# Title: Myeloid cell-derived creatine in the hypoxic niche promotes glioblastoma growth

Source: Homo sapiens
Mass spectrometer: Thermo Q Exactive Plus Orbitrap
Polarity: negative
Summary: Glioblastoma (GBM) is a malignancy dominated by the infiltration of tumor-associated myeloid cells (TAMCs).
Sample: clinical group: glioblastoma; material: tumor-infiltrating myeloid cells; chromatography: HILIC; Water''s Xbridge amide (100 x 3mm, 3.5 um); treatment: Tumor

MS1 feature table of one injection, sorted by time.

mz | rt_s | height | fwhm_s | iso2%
437.241 | 237 | 9.8e4 | 9 | -
285.126 | 237 | 9.0e4 | 5 | -
391.287 | 237 | 5.1e4 | 7 | -
165.056 | 237 | 4.4e4 | 19 | -
203.030 | 237 | 3.5e4 | 21 | -
99.008 | 237 | 3.3e4 | 15 | -
268.049 | 237 | 2.8e4 | 19 | -
194.989 | 237 | 2.5e4 | 10 | -
119.031 | 239 | 1.9e5 | 29 | -
154.037 | 239 | 6.8e4 | 23 | -
168.836 | 239 | 3.9e4 | 36 | -
451.307 | 239 | 3.8e4 | 11 | -
125.024 | 239 | 2.5e4 | 40 | -
60.005 | 239 | 2.4e4 | 48 | -
236.005 | 241 | 1.1e5 | 27 | -
235.954 | 241 | 1.0e5 | 29 | -
119.041 | 241 | 1.0e5 | 224 | -
200.023 | 241 | 8.2e4 | 31 | -
170.833 | 241 | 6.0e4 | 21 | -
157.976 | 241 | 4.8e4 | 15 | -
242.176 | 241 | 3.3e4 | 17 | -
257.114 | 241 | 2.0e4 | 25 | -
159.965 | 243 | 9.4e4 | 21 | -
124.984 | 243 | 7.5e4 | 11 | -
130.992 | 243 | 7.5e4 | 15 | -
148.044 | 243 | 5.7e4 | 153 | -
163.077 | 243 | 4.7e4 | 28 | -
123.989 | 243 | 3.7e4 | 10 | -
132.900 | 243 | 3.6e4 | 10 | -
137.892 | 243 | 3.1e4 | 10 | -
90.019 | 243 | 2.8e4 | 82 | -
159.086 | 243 | 2.6e4 | 86 | -
162.940 | 245 | 2.1e5 | 17 | -
105.019 | 245 | 1.9e5 | 73 | -
136.892 | 245 | 1.6e5 | 13 | -
135.921 | 245 | 8.4e4 | 23 | -
182.930 | 245 | 5.7e4 | 13 | -
135.895 | 245 | 5.3e4 | 13 | -
141.011 | 245 | 4.7e4 | 23 | -
119.049 | 245 | 4.5e4 | 80 | -
148.970 | 245 | 2.9e4 | 13 | -
89.996 | 245 | 2.6e4 | 15 | -
173.082 | 245 | 2.5e4 | 13 | -
143.991 | 247 | 1.2e5 | 19 | -
119.172 | 247 | 8.2e4 | 23 | -
169.834 | 247 | 4.3e4 | 15 | -
134.865 | 247 | 3.5e4 | 36 | -
63.993 | 247 | 3.5e4 | 15 | -
171.832 | 247 | 3.3e4 | 8 | -
203.030 | 247 | 2.9e4 | 35 | -
171.078 | 247 | 2.8e4 | 15 | -
450.263 | 247 | 2.8e4 | 8 | -
136.999 | 247 | 2.5e4 | 36 | -
141.062 | 247 | 2.3e4 | 116 | -
267.091 | 247 | 2.0e4 | 13 | -
119.031 | 249 | 2.4e5 | 36 | -
122.025 | 249 | 4.9e4 | 13 | -
172.830 | 249 | 4.4e4 | 21 | -
118.989 | 249 | 3.7e4 | 66 | -
99.008 | 249 | 3.5e4 | 8 | -
320.997 | 249 | 2.8e4 | 9 | -
204.000 | 249 | 2.4e4 | 11 | -
91.030 | 251 | 4.8e4 | 34 | -
141.011 | 251 | 4.7e4 | 29 | -
123.056 | 251 | 4.7e4 | 48 | -
137.918 | 251 | 3.9e4 | 19 | -
95.025 | 251 | 3.8e4 | 88 | -
130.042 | 251 | 2.2e4 | 15 | -
193.009 | 251 | 1.9e4 | 15 | -
119.947 | 254 | 1.7e5 | 34 | -
121.944 | 254 | 7.3e4 | 33 | -
157.051 | 254 | 3.0e4 | 10 | -
151.040 | 254 | 2.4e4 | 11 | -
94.030 | 254 | 2.3e4 | 39 | -
269.212 | 254 | 2.0e4 | 17 | -
60.020 | 256 | 6.1e4 | 28 | -
278.001 | 256 | 2.9e4 | 34 | -
87.020 | 256 | 2.5e4 | 82 | -
99.008 | 256 | 2.2e4 | 17 | -
223.082 | 256 | 2.1e4 | 13 | -
119.071 | 258 | 8.5e4 | 17 | -
159.103 | 258 | 7.5e4 | 40 | -
119.043 | 258 | 4.9e4 | 33 | -
119.082 | 258 | 3.1e4 | 11 | -
120.013 | 258 | 1.8e4 | 8 | -
140.035 | 258 | 1.8e4 | 27 | -
118.918 | 260 | 2.5e4 | 35 | -
163.966 | 262 | 3.4e4 | 65 | -
169.959 | 262 | 3.4e4 | 18 | -
135.045 | 264 | 1.7e5 | 56 | -
133.992 | 264 | 9.2e4 | 21 | -
60.020 | 264 | 5.9e4 | 14 | -
183.066 | 264 | 4.0e4 | 31 | -
127.040 | 264 | 1.7e4 | 12 | -
250.982 | 266 | 1.1e5 | 52 | -
320.998 | 266 | 3.5e4 | 9 | -
335.052 | 266 | 2.9e4 | 21 | -
356.104 | 266 | 2.4e4 | 35 | -
61.031 | 266 | 1.4e4 | 18 | -
156.984 | 268 | 5.2e4 | 31 | -
151.015 | 268 | 4.1e4 | 52 | -
140.986 | 268 | 3.8e4 | 62 | -
199.019 | 268 | 3.6e4 | 20 | -
159.066 | 268 | 3.2e4 | 17 | -
222.044 | 268 | 2.9e4 | 44 | -
197.022 | 270 | 1.2e5 | 21 | -
149.061 | 270 | 4.0e4 | 65 | -
190.971 | 270 | 3.4e4 | 37 | -
174.004 | 270 | 2.3e4 | 23 | -
194.956 | 270 | 2.1e4 | 23 | -
120.017 | 270 | 1.7e4 | 27 | -
82.041 | 270 | 1.6e4 | 12 | -
119.000 | 272 | 1.1e5 | 55 | -
122.025 | 272 | 7.9e4 | 14 | -
288.909 | 272 | 2.8e4 | 52 | -
328.959 | 272 | 2.5e4 | 19 | -
116.929 | 274 | 9.0e4 | 138 | -
136.991 | 274 | 7.1e4 | 46 | -
165.056 | 274 | 3.0e4 | 33 | -
144.030 | 274 | 2.3e4 | 65 | -
71.014 | 275 | 1.2e5 | 116 | -
331.062 | 275 | 7.4e4 | 10 | -
119.021 | 275 | 2.9e4 | 14 | -
194.906 | 275 | 1.8e4 | 27 | -
327.114 | 277 | 2.8e4 | 10 | -
86.000 | 277 | 2.2e4 | 73 | -
122.025 | 279 | 7.3e4 | 16 | -
112.896 | 279 | 2.5e4 | 25 | -
143.054 | 279 | 2.3e4 | 46 | -
89.996 | 279 | 2.0e4 | 31 | -
156.998 | 281 | 1.3e5 | 50 | -
82.030 | 281 | 5.4e4 | 167 | -
165.023 | 281 | 2.4e4 | 52 | -
196.994 | 281 | 2.0e4 | 25 | -
140.047 | 281 | 1.8e4 | 37 | -
267.091 | 283 | 3.9e4 | 58 | -
99.008 | 283 | 2.9e4 | 27 | -
138.988 | 283 | 2.3e4 | 79 | -
119.054 | 285 | 2.1e4 | 23 | -
119.031 | 287 | 2.2e5 | 48 | -
312.927 | 287 | 2.2e4 | 12 | -
118.990 | 289 | 3.7e4 | 28 | -
129.019 | 291 | 1.9e5 | 15 | -
60.019 | 291 | 1.3e5 | 15 | -
286.912 | 291 | 5.8e4 | 62 | -
92.026 | 291 | 5.7e4 | 108 | -
352.945 | 291 | 4.0e4 | 45 | -
232.979 | 291 | 2.4e4 | 42 | -
168.836 | 291 | 2.2e4 | 21 | -
182.989 | 291 | 1.9e4 | 31 | -
278.001 | 293 | 2.7e4 | 25 | -
328.901 | 293 | 2.4e4 | 14 | -
113.049 | 293 | 2.4e4 | 33 | -
223.082 | 293 | 2.0e4 | 17 | -
196.025 | 295 | 9.4e4 | 99 | -
72.993 | 295 | 4.1e4 | 48 | -
230.923 | 295 | 4.0e4 | 54 | -
136.942 | 295 | 1.9e4 | 14 | -
119.030 | 297 | 2.2e5 | 23 | -
109.004 | 297 | 6.4e4 | 62 | -
100.004 | 297 | 4.3e4 | 23 | -
325.185 | 297 | 3.9e4 | 128 | -
119.082 | 297 | 3.0e4 | 14 | -
339.200 | 297 | 1.6e4 | 28 | -
141.194 | 297 | 1.4e4 | 14 | -
213.015 | 298 | 7.7e4 | 106 | -
159.965 | 298 | 2.3e4 | 32 | -
60.066 | 298 | 1.3e4 | 13 | -
269.249 | 300 | 3.1e4 | 88 | -
119.172 | 302 | 7.8e4 | 15 | -
91.030 | 302 | 5.5e4 | 56 | -
217.011 | 302 | 3.4e4 | 23 | -
256.966 | 302 | 2.3e4 | 25 | -
193.009 | 302 | 2.3e4 | 46 | -
417.026 | 304 | 7.6e4 | 95 | -
277.007 | 304 | 2.8e4 | 74 | -
106.041 | 306 | 4.0e4 | 131 | -
297.153 | 306 | 2.5e4 | 32 | -
174.907 | 308 | 6.1e4 | 25 | -
119.042 | 308 | 6.1e4 | 64 | -
176.905 | 308 | 5.2e4 | 23 | -
296.929 | 308 | 3.8e4 | 19 | -
152.852 | 308 | 3.2e4 | 15 | -
286.978 | 308 | 3.2e4 | 21 | -
145.087 | 308 | 3.2e4 | 54 | -
343.286 | 308 | 1.7e4 | 15 | -
93.348 | 308 | 1.5e4 | 23 | -
119.031 | 310 | 2.1e5 | 23 | -
254.933 | 310 | 1.6e5 | 27 | -
254.882 | 310 | 1.1e5 | 23 | -
216.954 | 310 | 1.0e5 | 21 | -
301.052 | 310 | 5.2e4 | 78 | -
165.894 | 310 | 4.0e4 | 21 | -
119.020 | 310 | 3.8e4 | 58 | -
144.046 | 310 | 3.2e4 | 73 | -
281.151 | 310 | 2.2e4 | 40 | -
332.860 | 310 | 2.1e4 | 11 | -
252.884 | 312 | 1.1e5 | 19 | -
140.919 | 312 | 8.1e4 | 21 | -
154.849 | 312 | 3.6e4 | 21 | -
176.818 | 312 | 2.6e4 | 23 | -
203.030 | 312 | 2.3e4 | 52 | -
113.049 | 312 | 1.6e4 | 15 | -
152.937 | 312 | 1.5e4 | 15 | -
218.952 | 314 | 1.0e5 | 23 | -
163.897 | 314 | 5.0e4 | 27 | -
285.126 | 314 | 3.9e4 | 27 | -
294.931 | 314 | 3.8e4 | 15 | -
162.920 | 314 | 2.9e4 | 15 | -
89.996 | 314 | 2.4e4 | 37 | -
130.059 | 314 | 2.1e4 | 8 | -
160.922 | 314 | 1.8e4 | 12 | -
119.070 | 316 | 1.0e5 | 33 | -
142.917 | 316 | 8.6e4 | 21 | -
122.033 | 316 | 5.2e4 | 60 | -
136.878 | 316 | 4.8e4 | 23 | -
66.018 | 316 | 1.9e4 | 14 | -
115.077 | 318 | 3.2e4 | 81 | -
418.018 | 318 | 3.1e4 | 64 | -
284.980 | 318 | 3.0e4 | 17 | -
130.042 | 318 | 2.9e4 | 58 | -
252.935 | 320 | 1.5e5 | 25 | -
138.875 | 320 | 5.2e4 | 21 | -
141.023 | 320 | 4.7e4 | 32 | -
257.114 | 320 | 1.8e4 | 16 | -
121.944 | 321 | 3.1e4 | 65 | -
217.012 | 321 | 3.0e4 | 47 | -
140.036 | 321 | 1.9e4 | 20 | -
578.348 | 323 | 5.1e4 | 10 | -
178.815 | 323 | 3.8e4 | 23 | -
74.033 | 323 | 2.6e4 | 51 | -
155.083 | 323 | 2.0e4 | 33 | -
241.031 | 325 | 1.0e5 | 70 | -
554.348 | 325 | 9.7e4 | 8 | -
157.087 | 325 | 7.1e4 | 27 | -
391.978 | 325 | 4.1e4 | 101 | -
143.071 | 325 | 4.1e4 | 115 | -
269.212 | 325 | 3.7e4 | 27 | -
146.025 | 325 | 2.6e4 | 35 | -
119.031 | 327 | 2.2e5 | 23 | -
118.999 | 327 | 8.7e4 | 37 | -
131.071 | 327 | 8.2e4 | 35 | -
119.173 | 327 | 3.9e4 | 10 | -
99.020 | 327 | 3.8e4 | 53 | -
209.934 | 327 | 3.6e4 | 45 | -
203.030 | 327 | 2.8e4 | 12 | -
156.998 | 329 | 1.3e5 | 19 | -
239.068 | 329 | 4.6e4 | 83 | -
143.054 | 329 | 3.0e4 | 18 | -
120.020 | 329 | 2.5e4 | 16 | -
96.922 | 329 | 2.2e4 | 25 | -
242.176 | 329 | 2.0e4 | 29 | -
122.025 | 331 | 3.8e4 | 22 | -
266.161 | 331 | 3.2e4 | 12 | -
151.051 | 331 | 2.6e4 | 45 | -
127.040 | 331 | 2.6e4 | 50 | -
196.984 | 331 | 2.4e4 | 77 | -
288.909 | 331 | 2.2e4 | 31 | -
303.049 | 331 | 1.8e4 | 14 | -
116.025 | 333 | 8.9e4 | 150 | -
141.022 | 333 | 5.9e4 | 63 | -
181.072 | 333 | 4.0e4 | 22 | -
263.044 | 333 | 3.2e4 | 12 | -
269.249 | 333 | 2.9e4 | 16 | -
154.037 | 335 | 7.9e4 | 49 | -
315.254 | 335 | 2.7e4 | 85 | -
223.082 | 335 | 2.4e4 | 39 | -
301.000 | 335 | 2.0e4 | 8 | -
149.061 | 337 | 3.6e4 | 79 | -
118.918 | 337 | 2.6e4 | 23 | -
122.043 | 337 | 2.1e4 | 12 | -
120.017 | 337 | 2.0e4 | 29 | -
119.031 | 339 | 2.2e5 | 28 | -
158.939 | 339 | 1.0e5 | 132 | -
171.066 | 339 | 3.3e4 | 70 | -
199.170 | 339 | 2.4e4 | 18 | -
258.026 | 339 | 2.3e4 | 24 | -
60.005 | 339 | 2.1e4 | 104 | -
111.947 | 339 | 1.9e4 | 20 | -
84.009 | 341 | 2.5e5 | 89 | -
60.019 | 341 | 1.0e5 | 22 | -
203.029 | 341 | 4.3e4 | 16 | -
222.044 | 341 | 3.1e4 | 31 | -
119.045 | 341 | 2.9e4 | 35 | -
328.901 | 341 | 2.3e4 | 14 | -
144.030 | 341 | 2.1e4 | 18 | -
300.004 | 341 | 1.7e4 | 22 | -
209.046 | 343 | 7.1e4 | 19 | -
243.028 | 343 | 3.6e4 | 27 | -
140.972 | 343 | 3.0e4 | 140 | -
130.042 | 343 | 2.8e4 | 21 | -
133.992 | 343 | 2.7e4 | 30 | -
200.023 | 343 | 2.2e4 | 26 | -
157.051 | 345 | 3.8e4 | 101 | -
297.128 | 345 | 3.4e4 | 14 | -
94.030 | 345 | 2.5e4 | 56 | -
119.054 | 345 | 2.3e4 | 22 | -
522.284 | 347 | 5.2e4 | 12 | -
174.004 | 347 | 3.9e4 | 29 | -
783.483 | 347 | 3.3e4 | 10 | -
305.023 | 347 | 1.9e4 | 8 | -
241.012 | 347 | 1.9e4 | 25 | -
807.527 | 349 | 2.5e5 | 16 | 18
175.001 | 349 | 2.0e5 | 39 | -
141.011 | 349 | 5.5e4 | 50 | -
119.042 | 349 | 4.8e4 | 30 | -
190.971 | 349 | 4.6e4 | 35 | -
192.967 | 349 | 3.0e4 | 18 | -
163.966 | 349 | 2.6e4 | 12 | -
252.979 | 351 | 4.8e4 | 49 | -
173.082 | 351 | 3.5e4 | 74 | -
120.013 | 351 | 3.2e4 | 96 | -
448.307 | 351 | 3.2e4 | 33 | -
165.023 | 351 | 2.6e4 | 41 | -
127.040 | 351 | 2.5e4 | 13 | -
301.001 | 351 | 2.3e4 | 27 | -
166.023 | 351 | 2.1e4 | 16 | -
119.070 | 353 | 9.9e4 | 86 | -
599.322 | 353 | 5.1e4 | 18 | -
619.292 | 353 | 3.3e4 | 13 | -
157.044 | 353 | 3.3e4 | 96 | -
60.030 | 353 | 2.4e4 | 104 | -
155.046 | 353 | 2.2e4 | 23 | -
86.025 | 355 | 3.6e4 | 39 | -
146.082 | 355 | 3.3e4 | 76 | -
155.083 | 355 | 2.6e4 | 14 | -
396.983 | 355 | 2.1e4 | 17 | -
62.021 | 356 | 8.4e4 | 57 | -
99.009 | 358 | 1.9e5 | 10 | -
191.108 | 358 | 3.5e4 | 124 | -
125.025 | 358 | 2.8e4 | 31 | -
269.249 | 358 | 2.1e4 | 35 | -
101.819 | 358 | 1.7e4 | 10 | -
129.019 | 360 | 1.9e5 | 35 | -
254.015 | 360 | 1.8e5 | 27 | -
236.005 | 360 | 9.5e4 | 31 | -
190.036 | 360 | 6.8e4 | 19 | -
118.897 | 360 | 6.5e4 | 43 | -
84.029 | 360 | 4.5e4 | 64 | -
279.036 | 360 | 3.0e4 | 14 | -
181.035 | 360 | 2.9e4 | 71 | -
141.194 | 360 | 2.3e4 | 16 | -
191.020 | 362 | 1.2e5 | 23 | -
233.030 | 362 | 1.1e5 | 43 | -
119.172 | 362 | 9.3e4 | 41 | -
118.899 | 362 | 3.5e4 | 47 | -
197.093 | 362 | 3.0e4 | 63 | -
121.041 | 362 | 2.5e4 | 57 | -
111.009 | 364 | 1.1e5 | 33 | -
407.281 | 364 | 4.1e4 | 14 | -
145.014 | 364 | 2.3e4 | 25 | -
99.009 | 366 | 2.4e5 | 14 | -
276.036 | 366 | 2.4e5 | 12 | -
258.026 | 366 | 1.2e5 | 12 | -
112.988 | 366 | 8.0e4 | 29 | -
467.302 | 366 | 5.1e4 | 16 | -
159.103 | 366 | 4.2e4 | 19 | -
119.071 | 368 | 7.4e4 | 16 | -
159.066 | 368 | 3.9e4 | 21 | -
220.996 | 368 | 3.7e4 | 55 | -
159.086 | 368 | 3.2e4 | 63 | -
93.348 | 368 | 1.8e4 | 57 | -
119.000 | 370 | 1.1e5 | 96 | -
85.030 | 370 | 9.0e4 | 53 | -
143.021 | 370 | 8.8e4 | 49 | -
245.007 | 370 | 4.3e4 | 22 | -
133.051 | 370 | 3.4e4 | 51 | -
92.034 | 370 | 3.1e4 | 43 | -
223.082 | 370 | 2.5e4 | 16 | -
180.038 | 372 | 5.1e4 | 40 | -
118.030 | 372 | 3.6e4 | 73 | -
184.038 | 372 | 2.7e4 | 10 | -
151.015 | 372 | 2.4e4 | 41 | -
253.217 | 372 | 2.3e4 | 12 | -
79.958 | 372 | 2.0e4 | 18 | -
94.981 | 374 | 7.6e4 | 36 | -
87.045 | 374 | 3.5e4 | 57 | -
242.176 | 374 | 2.5e4 | 20 | -
300.005 | 374 | 2.4e4 | 14 | -
89.002 | 374 | 2.1e4 | 48 | -
314.980 | 376 | 7.4e4 | 36 | -
141.011 | 376 | 6.6e4 | 29 | -
136.040 | 376 | 3.8e4 | 14 | -
72.993 | 376 | 2.9e4 | 36 | -
156.938 | 376 | 2.9e4 | 119 | -
359.015 | 376 | 2.7e4 | 20 | -
138.056 | 376 | 2.5e4 | 20 | -
223.020 | 378 | 1.7e5 | 82 | -
156.998 | 378 | 1.4e5 | 51 | -
131.035 | 378 | 1.4e5 | 24 | -
283.029 | 378 | 1.3e5 | 45 | -
60.018 | 378 | 1.1e5 | 12 | -
177.041 | 378 | 7.1e4 | 45 | -
195.087 | 378 | 6.4e4 | 49 | -
311.169 | 378 | 4.7e4 | 16 | -
248.973 | 378 | 4.4e4 | 164 | -
180.042 | 378 | 4.3e4 | 71 | -
144.046 | 378 | 3.9e4 | 49 | -
119.031 | 380 | 1.8e5 | 57 | -
172.958 | 380 | 8.4e4 | 65 | -
